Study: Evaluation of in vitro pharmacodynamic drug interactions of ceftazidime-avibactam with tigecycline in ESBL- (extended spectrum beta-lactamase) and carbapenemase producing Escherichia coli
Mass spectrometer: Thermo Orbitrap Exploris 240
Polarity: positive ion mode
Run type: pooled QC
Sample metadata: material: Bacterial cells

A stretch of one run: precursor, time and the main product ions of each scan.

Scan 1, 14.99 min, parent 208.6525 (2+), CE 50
70.0650 (79), 84.0447 (17), 84.0807 (100), 85.2527 (17), 86.0960 (21), 111.8421 (17), 228.4246 (90), 280.4721 (20), 352.3767 (19), 380.2243 (18)

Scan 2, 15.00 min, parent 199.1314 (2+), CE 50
58.1642 (10), 69.0699 (20), 72.9057 (11), 84.0809 (51), 86.0962 (57), 110.0713 (62), 156.0770 (43), 228.4063 (100), 228.4383 (34), 272.3506 (10)

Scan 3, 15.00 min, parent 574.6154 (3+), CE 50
228.4243 (100), 407.1576 (15), 503.4931 (15), 698.9698 (13)

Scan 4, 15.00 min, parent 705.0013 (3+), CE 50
199.1997 (36), 228.3861 (74), 228.4541 (80), 502.2267 (43), 683.3313 (42), 683.6723 (100), 727.0037 (36), 1375.6733 (43)

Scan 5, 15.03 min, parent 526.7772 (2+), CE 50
110.0717 (90), 158.8320 (74), 228.4033 (100), 432.9190 (78)

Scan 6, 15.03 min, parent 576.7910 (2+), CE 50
127.0872 (35), 179.9010 (28), 205.2787 (27), 228.3823 (45), 228.4309 (100), 228.4520 (38), 572.9918 (30), 1028.9373 (30)

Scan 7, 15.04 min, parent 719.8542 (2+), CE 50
207.3925 (29), 212.1652 (28), 228.4037 (98), 228.4347 (73), 231.1984 (31), 235.7958 (28), 719.8598 (100), 731.0787 (35)

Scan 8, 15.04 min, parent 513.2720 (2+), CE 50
129.1025 (33), 138.6893 (16), 156.6602 (15), 157.1439 (20), 189.2323 (20), 205.5969 (14), 228.4184 (100), 871.3193 (16)

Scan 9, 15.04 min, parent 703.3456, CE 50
108.0512 (94), 262.0184 (100), 575.4413 (98), 633.3948 (99)

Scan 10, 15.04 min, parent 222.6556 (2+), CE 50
68.6616 (13), 70.0651 (40), 86.0968 (30), 102.3839 (14), 213.5487 (14), 228.4172 (100), 344.3439 (15)

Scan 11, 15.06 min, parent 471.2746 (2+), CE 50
110.0716 (8), 129.1020 (11), 173.1292 (9), 217.5258 (6), 225.3311 (6), 228.3955 (21), 228.4270 (100), 432.1265 (6), 734.2064 (6), 858.6465 (6)

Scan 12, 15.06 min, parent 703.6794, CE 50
86.0600 (100), 304.0081 (65), 352.7293 (66), 671.9423 (67)

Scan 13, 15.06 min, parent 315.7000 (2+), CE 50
70.0651 (11), 72.0806 (29), 84.0806 (100), 107.1245 (7), 129.1024 (11), 171.1505 (7), 175.1182 (7), 228.4177 (78), 272.0450 (7), 396.0940 (6)

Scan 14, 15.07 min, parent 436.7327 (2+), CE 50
101.0706 (13), 129.1022 (49), 228.3939 (13), 228.4245 (100), 331.2085 (24), 372.7046 (42), 442.2333 (13), 446.2333 (21), 631.3517 (12), 663.6655 (13)

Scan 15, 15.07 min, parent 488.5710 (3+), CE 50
193.6266 (9), 224.6130 (12), 228.3963 (31), 228.4281 (100), 463.3349 (11)

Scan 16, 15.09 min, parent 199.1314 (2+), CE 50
69.0696 (23), 74.0962 (30), 84.0809 (57), 86.0963 (100), 110.0716 (60), 110.1477 (20), 156.0767 (39), 228.4035 (32), 228.4324 (39), 371.3237 (20)

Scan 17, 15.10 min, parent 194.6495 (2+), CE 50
55.9068 (8), 62.6867 (7), 84.0806 (100), 86.0964 (18), 130.0858 (10), 189.0868 (7), 228.4191 (27), 304.9387 (8)

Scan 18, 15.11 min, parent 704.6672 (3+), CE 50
224.0427 (7), 228.3955 (23), 228.4270 (100), 423.4041 (7), 677.2417 (7), 683.3452 (13), 823.4005 (7), 1301.7560 (7), 1407.6709 (8), 1947.0791 (10)

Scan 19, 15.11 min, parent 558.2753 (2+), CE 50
125.0378 (21), 129.0645 (19), 220.8234 (20), 228.4176 (100), 299.1761 (20), 313.5015 (21), 316.7317 (24), 331.2078 (25), 866.8851 (21)

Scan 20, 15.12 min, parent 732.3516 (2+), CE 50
163.8179 (9), 171.0769 (9), 228.4173 (100), 279.6457 (7), 353.7917 (6), 457.8963 (9), 541.8404 (7), 582.2953 (10), 647.7180 (7), 732.3603 (20)

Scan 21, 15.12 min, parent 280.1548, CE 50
80.1927 (17), 84.0806 (21), 84.8730 (17), 134.0813 (56), 228.4061 (100), 228.4368 (34)

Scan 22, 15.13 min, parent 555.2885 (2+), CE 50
129.1030 (20), 228.4263 (100), 250.6188 (20), 346.0140 (17), 403.2166 (20), 544.5532 (19), 708.2457 (16), 781.3998 (21)

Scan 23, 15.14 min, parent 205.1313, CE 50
84.0807 (75), 85.0840 (100), 188.1113 (8)

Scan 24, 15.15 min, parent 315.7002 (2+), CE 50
70.0653 (10), 72.0807 (31), 84.0807 (100), 94.5507 (5), 129.1019 (11), 175.1208 (10), 201.1223 (8), 228.4105 (15), 312.1627 (5), 502.2987 (10)

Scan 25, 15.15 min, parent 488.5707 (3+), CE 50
171.0760 (14), 208.2085 (13), 228.4231 (100), 528.0765 (14)

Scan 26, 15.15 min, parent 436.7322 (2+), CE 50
94.7653 (20), 98.8502 (17), 99.1569 (17), 113.6531 (21), 129.1021 (35), 205.7030 (19), 228.4177 (100), 270.1809 (19)

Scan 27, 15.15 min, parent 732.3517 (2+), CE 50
151.8363 (13), 171.0765 (23), 228.4010 (100), 228.4333 (98), 320.9901 (14), 471.2697 (15), 582.2997 (26), 582.8000 (14), 732.3544 (49), 1344.1971 (14)

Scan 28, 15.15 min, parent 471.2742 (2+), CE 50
110.0713 (24), 129.1023 (40), 173.1284 (27), 228.3503 (25), 228.4177 (100), 412.7062 (21)

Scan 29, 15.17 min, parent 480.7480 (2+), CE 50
129.1031 (16), 192.7592 (15), 228.4006 (84), 228.4327 (100), 919.0771 (18)

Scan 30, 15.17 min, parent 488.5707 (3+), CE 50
228.4173 (100), 395.0504 (6), 865.3867 (5), 925.4622 (5)

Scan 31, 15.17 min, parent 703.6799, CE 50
86.0598 (100), 146.0148 (60), 217.2271 (58), 248.1201 (52), 282.7018 (51), 296.3637 (48), 535.7743 (60)

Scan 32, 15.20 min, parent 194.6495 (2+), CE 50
84.0807 (100), 86.0963 (42), 101.1077 (6), 129.1026 (12), 130.0860 (9), 147.1142 (5), 228.4175 (62)

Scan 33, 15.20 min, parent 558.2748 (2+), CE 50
129.1024 (21), 135.0279 (18), 136.2406 (17), 179.3570 (19), 228.4232 (100), 744.4024 (29), 772.5372 (22), 1049.6211 (25), 1065.7800 (19)

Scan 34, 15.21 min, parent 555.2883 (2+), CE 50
127.0867 (30), 129.1023 (23), 195.9005 (16), 228.4120 (100), 301.1865 (15), 555.2867 (21), 641.3054 (31), 781.4128 (24), 838.4149 (35)

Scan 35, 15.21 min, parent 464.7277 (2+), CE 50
102.5457 (16), 129.1032 (26), 137.9360 (15), 141.0648 (25), 228.4182 (100), 245.1475 (16), 371.6954 (22), 742.3768 (20)

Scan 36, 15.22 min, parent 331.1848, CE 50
56.0496 (63), 70.0652 (87), 82.0652 (95), 84.0446 (80), 84.0811 (100), 109.0541 (64), 122.0266 (61), 123.0125 (68), 128.0711 (87)

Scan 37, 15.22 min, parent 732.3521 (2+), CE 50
155.0812 (42), 191.4029 (47), 228.3839 (97), 228.4067 (100), 228.4687 (72), 429.6450 (53), 582.8015 (67), 844.7186 (47), 951.4777 (47), 1462.8293 (60)

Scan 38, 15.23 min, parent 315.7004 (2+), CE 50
72.0807 (16), 84.0808 (52), 89.4298 (11), 95.4337 (13), 129.1011 (12), 228.4124 (100), 366.8069 (12), 441.7711 (13)

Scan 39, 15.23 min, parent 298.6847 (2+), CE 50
70.0650 (100), 72.5835 (12), 78.2594 (11), 94.5733 (12), 105.4645 (10), 109.5666 (11), 190.8047 (11), 225.1310 (10), 225.7618 (10), 228.4284 (38)

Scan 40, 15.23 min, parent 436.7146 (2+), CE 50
104.1316 (5), 127.0865 (5), 129.1016 (7), 142.7608 (5), 153.4579 (7), 186.7544 (6), 228.4227 (100), 331.8628 (5), 487.3393 (6)

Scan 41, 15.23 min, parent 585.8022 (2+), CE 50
135.0933 (48), 198.0380 (47), 209.5556 (55), 228.3126 (47), 228.3836 (99), 228.4013 (84), 228.4547 (100), 229.1124 (45), 401.3519 (55), 1033.8098 (69)

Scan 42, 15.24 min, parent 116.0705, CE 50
70.0650 (100), 116.0705 (21)

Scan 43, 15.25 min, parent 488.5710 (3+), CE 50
228.4185 (100), 289.4605 (30)

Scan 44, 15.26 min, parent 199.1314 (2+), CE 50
70.0652 (15), 73.1905 (11), 84.0807 (100), 110.0713 (50), 115.6107 (10), 127.4065 (9), 156.0769 (38), 228.4192 (43), 396.9282 (10)

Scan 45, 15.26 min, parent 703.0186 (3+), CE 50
228.3922 (7), 228.4174 (100), 323.1183 (7), 373.0163 (6), 703.0201 (16), 1491.3372 (8), 1598.2404 (7)

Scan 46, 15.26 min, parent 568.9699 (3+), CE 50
160.8988 (46), 228.4042 (100), 228.4323 (98), 1501.5410 (56)

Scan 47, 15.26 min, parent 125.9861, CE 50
66.0483 (48), 84.9598 (100)

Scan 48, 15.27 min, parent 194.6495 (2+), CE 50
84.0807 (100), 86.0964 (45), 129.1025 (11), 130.0866 (6), 147.1127 (5), 228.4235 (14)

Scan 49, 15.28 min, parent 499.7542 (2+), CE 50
228.4176 (100), 920.2086 (13)

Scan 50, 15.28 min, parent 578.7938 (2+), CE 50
133.8393 (8), 228.4083 (100), 228.4394 (24), 277.9626 (7), 347.5417 (8), 405.7871 (9), 425.4267 (8), 456.9007 (8), 459.9685 (7), 564.0119 (8)

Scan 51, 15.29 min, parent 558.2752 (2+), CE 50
120.5073 (7), 129.1027 (15), 228.4098 (100), 228.4404 (16), 234.4062 (6), 236.9874 (7), 311.1413 (7), 331.2110 (8), 637.5716 (6), 744.4124 (9)

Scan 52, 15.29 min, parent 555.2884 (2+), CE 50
127.0865 (47), 134.4322 (24), 142.1267 (30), 228.4188 (100), 463.3717 (27)

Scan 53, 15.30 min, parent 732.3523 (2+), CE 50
171.0762 (26), 187.7771 (10), 228.4220 (96), 582.2971 (43), 601.4697 (12), 639.8133 (25), 732.3513 (100), 950.4778 (21)

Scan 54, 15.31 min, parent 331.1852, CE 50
70.0652 (55), 84.0807 (100), 128.0713 (50), 132.0439 (35), 251.1781 (34)

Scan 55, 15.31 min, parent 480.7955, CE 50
70.0653 (100), 84.0808 (85), 86.0603 (32), 86.0965 (46)

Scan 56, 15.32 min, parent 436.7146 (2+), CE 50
128.1730 (6), 173.3753 (7), 196.0086 (8), 228.4122 (100), 501.2024 (11), 513.6120 (8)

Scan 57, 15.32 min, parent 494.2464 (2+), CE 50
112.0871 (13), 129.1024 (40), 133.2832 (12), 172.1165 (16), 186.1226 (18), 228.4185 (100), 361.1812 (15), 365.6960 (27), 617.3262 (14), 730.3810 (16)

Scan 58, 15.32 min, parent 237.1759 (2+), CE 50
72.0808 (28), 79.5715 (14), 84.0806 (100), 89.7620 (12), 93.8837 (14), 129.1024 (13), 147.1124 (13), 228.4270 (74), 246.5078 (12), 342.5743 (15)

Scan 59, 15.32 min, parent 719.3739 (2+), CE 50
228.4231 (100), 570.2843 (19), 634.3250 (37), 703.1813 (20)

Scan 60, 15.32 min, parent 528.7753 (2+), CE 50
127.0865 (10), 129.1028 (11), 130.6377 (7), 202.8428 (9), 228.4100 (100), 624.0647 (8), 844.5687 (7)

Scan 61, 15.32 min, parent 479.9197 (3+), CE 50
228.3983 (27), 228.4293 (100), 231.6001 (17), 243.9176 (17), 257.1654 (17), 343.8859 (23), 355.2312 (18), 366.8675 (18), 372.2208 (19), 577.7990 (18)

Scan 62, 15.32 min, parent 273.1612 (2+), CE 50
60.0555 (14), 70.0651 (100), 72.0810 (16), 84.0803 (54), 86.0967 (12), 127.8042 (13), 175.1207 (13), 183.0308 (13), 228.4171 (86), 491.5235 (12)

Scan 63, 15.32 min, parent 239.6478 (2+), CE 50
54.1522 (14), 60.0557 (19), 70.0651 (100), 120.0807 (26), 154.0507 (24), 228.4007 (25), 228.4265 (45), 243.0740 (15), 471.7891 (17)

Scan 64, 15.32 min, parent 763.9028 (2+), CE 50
180.8311 (5), 228.4173 (100), 298.8133 (6)

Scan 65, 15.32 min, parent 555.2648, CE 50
70.0650 (100), 84.0807 (11), 86.0600 (13), 177.1586 (8)

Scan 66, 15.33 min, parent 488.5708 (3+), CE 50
152.0338 (16), 171.0778 (13), 199.4567 (12), 228.3954 (27), 228.4269 (100), 239.3523 (13), 246.0222 (14), 494.8623 (14), 1423.0806 (16)

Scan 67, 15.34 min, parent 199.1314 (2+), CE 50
63.1302 (13), 74.0964 (21), 77.6650 (13), 80.4088 (12), 84.0809 (100), 86.0965 (22), 105.3375 (13), 110.0715 (41), 156.0770 (29), 228.4078 (35)

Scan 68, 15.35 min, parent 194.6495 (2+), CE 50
52.0723 (15), 84.0749 (21), 84.0806 (100), 86.0966 (49), 129.1026 (14), 135.0443 (15), 204.4865 (15), 228.4011 (62), 228.4336 (57), 339.0586 (15)

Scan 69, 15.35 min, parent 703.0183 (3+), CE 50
156.9643 (21), 158.2693 (22), 228.4073 (100), 239.0973 (20), 259.0778 (24), 330.3287 (23), 583.4632 (22), 703.0178 (85), 775.5135 (24), 780.8955 (40)

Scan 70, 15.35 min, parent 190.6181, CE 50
83.9110 (31), 84.0810 (100), 110.0707 (73), 145.9496 (39), 156.0771 (61)

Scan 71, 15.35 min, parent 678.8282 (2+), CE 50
186.1226 (18), 187.1073 (30), 228.4254 (100), 1170.5616 (23)

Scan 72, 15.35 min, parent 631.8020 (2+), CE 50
131.3003 (14), 158.0926 (15), 184.1784 (13), 210.6718 (14), 228.4183 (100), 318.3824 (12), 377.0400 (14), 390.0070 (13), 490.8048 (13), 693.8579 (14)

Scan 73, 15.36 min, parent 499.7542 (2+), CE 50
115.0866 (84), 124.5720 (52), 127.0869 (100), 128.0716 (54), 131.9517 (52), 155.0816 (58), 228.4065 (77), 256.5917 (50), 618.1381 (51), 631.0341 (56)

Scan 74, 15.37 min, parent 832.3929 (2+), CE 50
151.6059 (7), 219.2666 (9), 228.4073 (100), 228.4391 (24), 240.6850 (7), 438.2043 (7), 832.3807 (37)

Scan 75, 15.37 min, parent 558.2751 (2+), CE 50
123.3193 (7), 129.1032 (9), 146.9456 (6), 194.3365 (5), 228.3914 (7), 228.4176 (100), 273.5128 (5), 280.5966 (5)

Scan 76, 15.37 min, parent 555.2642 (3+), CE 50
196.5812 (18), 228.4031 (100), 228.4359 (66), 278.8862 (17), 304.3223 (15), 585.4771 (23), 605.7764 (26), 698.3052 (17), 741.1577 (17), 761.5049 (19)

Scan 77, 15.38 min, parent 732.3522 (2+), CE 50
171.0761 (32), 228.4078 (62), 247.2020 (20), 269.7764 (19), 582.2997 (68), 582.8013 (24), 709.4844 (19), 732.3530 (100), 950.4509 (32)

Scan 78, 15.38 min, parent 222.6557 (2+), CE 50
56.3897 (12), 60.0555 (18), 70.0651 (100), 86.0962 (75), 112.0865 (15), 116.0705 (14), 175.1194 (29), 228.4126 (38), 312.9510 (12), 332.4148 (13)

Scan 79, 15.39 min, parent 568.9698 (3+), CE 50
228.3804 (63), 228.4043 (100), 228.4638 (71), 339.2447 (53), 359.9414 (47), 771.3205 (65)

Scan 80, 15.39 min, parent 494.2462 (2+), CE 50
129.0662 (12), 129.1024 (50), 143.0823 (11), 175.1196 (16), 228.3969 (31), 228.4290 (100), 365.6973 (21), 432.2232 (11), 646.6024 (11), 730.3838 (41)

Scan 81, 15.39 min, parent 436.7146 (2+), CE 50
105.4426 (6), 118.8100 (7), 129.1018 (13), 228.4175 (100), 243.6982 (6), 244.1665 (8), 463.2412 (7), 501.2104 (9), 629.2628 (20), 724.8502 (7)

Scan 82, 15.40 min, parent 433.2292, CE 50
84.0807 (100), 110.0959 (13), 130.0860 (12), 160.8466 (12)

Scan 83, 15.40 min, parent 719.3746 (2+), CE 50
193.6327 (16), 228.4168 (100), 355.8297 (16), 393.4754 (16), 411.3608 (16), 543.1501 (17), 596.2049 (16), 621.9066 (15), 634.3255 (36)

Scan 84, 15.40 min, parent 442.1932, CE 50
60.0876 (27), 70.0652 (53), 84.0808 (97), 110.0715 (100), 156.0769 (77), 244.8293 (29), 268.0931 (30), 314.0956 (30), 327.2529 (31)

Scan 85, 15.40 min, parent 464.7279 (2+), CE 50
102.0548 (40), 129.1025 (57), 134.8687 (30), 141.0670 (33), 223.5636 (29), 228.4025 (78), 228.4334 (100), 252.7870 (34), 373.1637 (30), 417.7033 (30)

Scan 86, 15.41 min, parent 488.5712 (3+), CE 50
171.0767 (24), 175.1191 (30), 197.1026 (22), 228.3996 (64), 228.4319 (100), 418.6758 (21), 582.3040 (32), 639.8131 (29)

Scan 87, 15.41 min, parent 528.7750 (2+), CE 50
129.1026 (17), 155.0823 (10), 187.1074 (13), 228.4180 (100), 410.4809 (7), 602.5266 (7), 841.4023 (8)

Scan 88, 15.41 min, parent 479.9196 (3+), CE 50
176.2507 (14), 228.4023 (100), 228.4350 (79), 457.2212 (14)

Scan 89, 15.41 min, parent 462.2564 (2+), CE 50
96.7192 (9), 102.9179 (10), 169.1091 (19), 228.4070 (100), 228.4390 (30), 455.2368 (11), 496.3058 (10), 578.3098 (10), 652.3575 (14), 680.3489 (12)

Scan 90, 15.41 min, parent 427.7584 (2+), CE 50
105.6713 (24), 110.0716 (88), 129.1026 (35), 228.4007 (70), 228.4321 (100), 353.1446 (26), 398.6936 (28), 408.5518 (26)

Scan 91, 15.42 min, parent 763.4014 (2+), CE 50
164.9980 (17), 184.2690 (18), 206.1427 (17), 228.3448 (16), 228.3883 (28), 228.4159 (100), 228.4756 (27), 463.0271 (18)

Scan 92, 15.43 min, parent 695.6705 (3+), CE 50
156.7667 (50), 181.3104 (48), 227.7921 (50), 228.4023 (100), 228.4319 (90), 674.0017 (64), 674.3375 (66), 680.3575 (51), 836.3998 (49)

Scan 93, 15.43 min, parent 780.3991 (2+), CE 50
202.6629 (25), 228.4177 (100), 311.8263 (24), 327.1877 (25), 405.7089 (23), 427.9801 (25), 441.2762 (29), 783.2306 (29), 1182.1857 (26)

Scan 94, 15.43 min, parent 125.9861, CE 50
47.1193 (53), 52.4016 (53), 72.4983 (61), 84.9597 (100)

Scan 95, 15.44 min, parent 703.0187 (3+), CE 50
155.0817 (14), 169.1096 (15), 169.3533 (14), 223.3158 (16), 228.4176 (100), 460.5858 (16), 501.7350 (14), 667.3514 (17), 703.0221 (70), 883.4429 (18)

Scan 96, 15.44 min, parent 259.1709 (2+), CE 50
70.0651 (7), 70.6026 (6), 84.0447 (10), 84.0807 (100), 86.0964 (17), 129.1024 (11), 130.0869 (8), 163.7496 (5), 203.9985 (5), 228.4116 (70)

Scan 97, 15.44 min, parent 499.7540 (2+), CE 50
115.0875 (63), 127.0869 (100), 172.1066 (46), 210.0082 (45), 226.5201 (48), 228.4269 (77), 243.2671 (55), 271.0365 (47), 645.3346 (51), 650.3418 (51)

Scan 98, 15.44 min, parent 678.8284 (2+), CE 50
155.0831 (43), 187.1087 (52), 228.3998 (35), 228.4260 (100), 289.9010 (30), 389.2594 (29), 641.6066 (33), 773.3279 (33), 911.9532 (31), 945.4344 (32)

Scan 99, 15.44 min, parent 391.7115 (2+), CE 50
84.0808 (100), 110.0711 (62), 141.1031 (12), 150.5482 (13), 158.1277 (11), 228.4199 (33), 372.3179 (11), 574.2960 (12), 780.0011 (14)

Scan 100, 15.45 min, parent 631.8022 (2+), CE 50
140.8050 (22), 170.7594 (19), 228.4177 (100), 307.8358 (20), 788.8431 (18), 880.4316 (17), 932.2914 (18), 1088.3655 (19)
